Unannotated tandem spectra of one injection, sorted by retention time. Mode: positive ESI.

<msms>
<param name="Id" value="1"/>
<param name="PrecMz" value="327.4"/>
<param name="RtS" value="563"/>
<mzs>133.2 133.7 177.1 177.6 195.1 221.1 239.2 283.2 309.2</mzs>
<intensities>100 11 49 4 3 24 21 21 7</intensities>
</msms>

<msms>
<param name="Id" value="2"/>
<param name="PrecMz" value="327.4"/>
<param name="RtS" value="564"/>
<mzs>99.3 133.3 133.8 175.0 177.1 221.2 239.2 251.0 252.0 265.1 283.2 309.2 311.1 327.2</mzs>
<intensities>6 100 8 38 30 28 23 72 8 23 21 8 73 22</intensities>
</msms>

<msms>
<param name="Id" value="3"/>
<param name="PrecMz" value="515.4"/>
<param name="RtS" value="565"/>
<mzs>203.0 295.1 305.1 313.1 322.1 323.1 324.1 341.1 377.1 487.1 496.0 497.1 498.2 499.2</mzs>
<intensities>11 29 7 9 6 80 17 25 4 3 3 21 100 29</intensities>
</msms>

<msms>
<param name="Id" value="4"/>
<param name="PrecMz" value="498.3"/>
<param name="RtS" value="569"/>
<mzs>144.2 163.0 184.0 249.1 264.1 265.1 295.0 306.1 323.0 324.2 335.1 341.1 479.1 480.3</mzs>
<intensities>88 14 34 13 100 28 33 80 56 42 18 27 22 18</intensities>
</msms>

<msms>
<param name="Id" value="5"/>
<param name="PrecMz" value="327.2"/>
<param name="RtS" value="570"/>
<mzs>133.2 133.7 177.2 177.6 195.1 221.1 239.2 283.2 309.0</mzs>
<intensities>100 8 43 3 2 5 11 9 4</intensities>
</msms>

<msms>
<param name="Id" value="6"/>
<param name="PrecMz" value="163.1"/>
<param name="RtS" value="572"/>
<mzs>145.2 146.0 163.1</mzs>
<intensities>2 1 100</intensities>
</msms>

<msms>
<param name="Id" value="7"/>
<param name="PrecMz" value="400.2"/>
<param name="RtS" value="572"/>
<mzs>163.2 246.1 300.0 301.1 318.1 319.0 347.1 347.6 348.1 355.0 365.1 365.6 366.1 383.1</mzs>
<intensities>3 9 12 3 15 3 60 5 6 3 100 7 8 2</intensities>
</msms>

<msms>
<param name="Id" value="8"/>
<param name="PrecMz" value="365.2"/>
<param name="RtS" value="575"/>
<mzs>127.2 162.0 181.1 228.0 246.0 300.0 300.5 301.1 318.1 318.6 319.1 347.0 347.6 348.0</mzs>
<intensities>5 8 5 11 43 97 7 13 100 7 10 64 5 4</intensities>
</msms>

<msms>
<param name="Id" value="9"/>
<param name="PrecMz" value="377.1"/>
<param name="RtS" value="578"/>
<mzs>179.0 185.0 185.9 197.1 215.0 215.5 216.0 331.1 359.1 359.6 360.1 377.1</mzs>
<intensities>7 31 5 13 100 9 4 12 72 5 8 9</intensities>
</msms>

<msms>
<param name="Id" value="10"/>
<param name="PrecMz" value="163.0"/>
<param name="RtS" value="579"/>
<mzs>135.2 145.2 163.1</mzs>
<intensities>2 1 100</intensities>
</msms>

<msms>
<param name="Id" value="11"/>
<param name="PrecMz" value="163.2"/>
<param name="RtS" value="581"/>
<mzs>117.4 136.2 144.2 145.2 145.7 163.3</mzs>
<intensities>13 11 17 100 5 6</intensities>
</msms>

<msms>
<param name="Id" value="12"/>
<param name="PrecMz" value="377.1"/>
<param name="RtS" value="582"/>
<mzs>179.1 185.0 185.5 197.1 203.0 215.0 215.5 331.1 359.1 359.6 360.1 377.1</mzs>
<intensities>10 31 2 14 3 100 8 11 51 5 2 15</intensities>
</msms>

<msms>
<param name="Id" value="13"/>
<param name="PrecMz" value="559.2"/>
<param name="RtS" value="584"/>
<mzs>163.1 163.5 316.4 343.3 353.2 355.1 355.6 356.1 377.1 411.1 443.9 514.2 524.2 540.1</mzs>
<intensities>60 9 9 3 4 100 6 8 7 9 13 5 17 13</intensities>
</msms>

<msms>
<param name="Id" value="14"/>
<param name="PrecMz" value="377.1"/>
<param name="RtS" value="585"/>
<mzs>179.0 185.0 185.4 197.1 203.0 215.1 215.6 331.1 359.1 359.6 377.0</mzs>
<intensities>8 27 3 10 3 100 8 12 66 5 14</intensities>
</msms>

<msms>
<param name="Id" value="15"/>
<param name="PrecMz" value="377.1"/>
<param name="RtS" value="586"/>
<mzs>135.1 153.6 179.0 185.1 196.9 203.1 215.0 215.5 315.1 331.2 341.0 359.1 359.6 377.1</mzs>
<intensities>3 4 18 30 5 5 100 7 4 20 3 68 5 19</intensities>
</msms>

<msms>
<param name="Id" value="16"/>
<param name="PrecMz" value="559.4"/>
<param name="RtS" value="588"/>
<mzs>163.1 339.1 355.2 361.2 377.0 462.0 462.9 465.1 493.2 514.1 515.3 531.0 540.0 549.6</mzs>
<intensities>100 25 56 17 21 31 18 15 34 15 15 15 30 48</intensities>
</msms>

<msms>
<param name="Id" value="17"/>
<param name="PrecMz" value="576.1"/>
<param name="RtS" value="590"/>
<mzs>239.0 269.1 365.9 377.1 397.6 445.0 458.9 485.9 496.3 508.9 526.1 543.6 557.1 557.9</mzs>
<intensities>49 43 43 71 48 42 93 46 49 59 51 55 100 58</intensities>
</msms>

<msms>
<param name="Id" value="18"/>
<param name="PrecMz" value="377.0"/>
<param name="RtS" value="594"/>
<mzs>181.2 185.1 196.9 215.1 215.6 216.0 219.0 275.9 284.1 325.1 330.0 359.1 360.2 377.1</mzs>
<intensities>1 5 1 13 1 1 2 1 1 1 1 4 1 100</intensities>
</msms>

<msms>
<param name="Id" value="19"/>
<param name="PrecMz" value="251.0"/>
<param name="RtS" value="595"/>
<mzs>99.5 161.2 175.0 175.5 191.1 193.2 205.1 206.1 208.1 214.9 220.2 232.1 233.0 251.1</mzs>
<intensities>9 6 100 8 6 8 27 12 9 6 7 29 22 87</intensities>
</msms>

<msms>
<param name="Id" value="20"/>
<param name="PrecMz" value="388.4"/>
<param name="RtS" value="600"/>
<mzs>371.2 371.7 372.2 372.6</mzs>
<intensities>100 12 20 2</intensities>
</msms>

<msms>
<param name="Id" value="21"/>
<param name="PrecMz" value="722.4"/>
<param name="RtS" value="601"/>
<mzs>321.1 339.0 339.5 340.0 495.1 513.1 513.5 514.0</mzs>
<intensities>12 85 7 4 3 100 10 6</intensities>
</msms>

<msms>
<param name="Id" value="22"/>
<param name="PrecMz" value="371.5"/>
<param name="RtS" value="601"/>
<mzs>133.3 133.7 177.2 221.2 235.1 265.2 279.1 283.2 309.2 327.2 353.1 355.2 355.6 371.2</mzs>
<intensities>51 4 48 16 8 12 14 18 39 15 6 100 10 22</intensities>
</msms>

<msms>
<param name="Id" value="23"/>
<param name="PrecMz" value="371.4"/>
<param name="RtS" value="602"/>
<mzs>133.2 133.7 175.2 177.1 177.6 178.2 221.1 239.1 265.2 283.1 283.6 309.2 327.2 353.2</mzs>
<intensities>100 8 4 89 7 8 20 4 22 41 4 3 27 14</intensities>
</msms>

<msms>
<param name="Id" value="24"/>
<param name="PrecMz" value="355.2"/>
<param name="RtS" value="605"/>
<mzs>103.5 147.1 163.1 191.1 207.0 223.1 235.1 251.1 253.0 279.1 279.6 297.1 309.2 309.6</mzs>
<intensities>3 10 2 17 4 3 11 2 3 100 7 3 33 2</intensities>
</msms>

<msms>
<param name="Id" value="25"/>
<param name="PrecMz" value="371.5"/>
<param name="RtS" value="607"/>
<mzs>133.2 145.2 163.1 163.6 177.1 235.1 279.2 281.1 309.1 327.3 353.1 355.1 355.6 371.2</mzs>
<intensities>8 5 100 8 8 3 9 3 16 2 5 87 7 3</intensities>
</msms>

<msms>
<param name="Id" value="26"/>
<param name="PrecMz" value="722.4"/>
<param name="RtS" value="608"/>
<mzs>293.1 321.1 339.1 339.6 340.1 513.1 513.6 514.1 529.2</mzs>
<intensities>2 15 90 9 5 100 8 3 3</intensities>
</msms>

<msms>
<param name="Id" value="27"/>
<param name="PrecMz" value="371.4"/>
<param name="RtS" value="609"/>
<mzs>133.2 133.7 177.1 177.6 195.1 219.2 221.1 239.1 265.1 283.1 284.2 309.1 327.2 353.2</mzs>
<intensities>75 6 100 8 4 5 17 5 19 28 5 3 18 11</intensities>
</msms>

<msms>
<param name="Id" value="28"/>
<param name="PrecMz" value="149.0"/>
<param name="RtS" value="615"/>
<mzs>130.2 131.2 146.1 149.1</mzs>
<intensities>3 3 1 100</intensities>
</msms>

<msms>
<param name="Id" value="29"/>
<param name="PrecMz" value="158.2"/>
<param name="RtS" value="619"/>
<mzs>97.5 107.3 139.3 140.2 141.1 142.2 158.2</mzs>
<intensities>4 1 3 1 4 1 100</intensities>
</msms>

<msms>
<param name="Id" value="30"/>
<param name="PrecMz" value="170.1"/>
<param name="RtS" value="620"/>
<mzs>81.8 95.3 109.4 109.8 111.2 123.3 141.2 143.1 151.2 151.6 153.2 155.2 168.2 170.2</mzs>
<intensities>5 5 78 6 12 15 17 13 42 6 8 7 12 100</intensities>
</msms>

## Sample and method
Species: Heteropterys umbellata
Acquired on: Amazon SL (Bruker Daltonics amaZon series)
This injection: material: leaves; method: LC-MS/MS positive ESI, C18, ion trap; extract: ethanol-water (4:1); setting: Minas Gerais, Brazil
Data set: Heteropterys umbellata (Malpighiaceae) plant extracts
Keywords: Malpighiaceae, Plants, Untargeted
Accession: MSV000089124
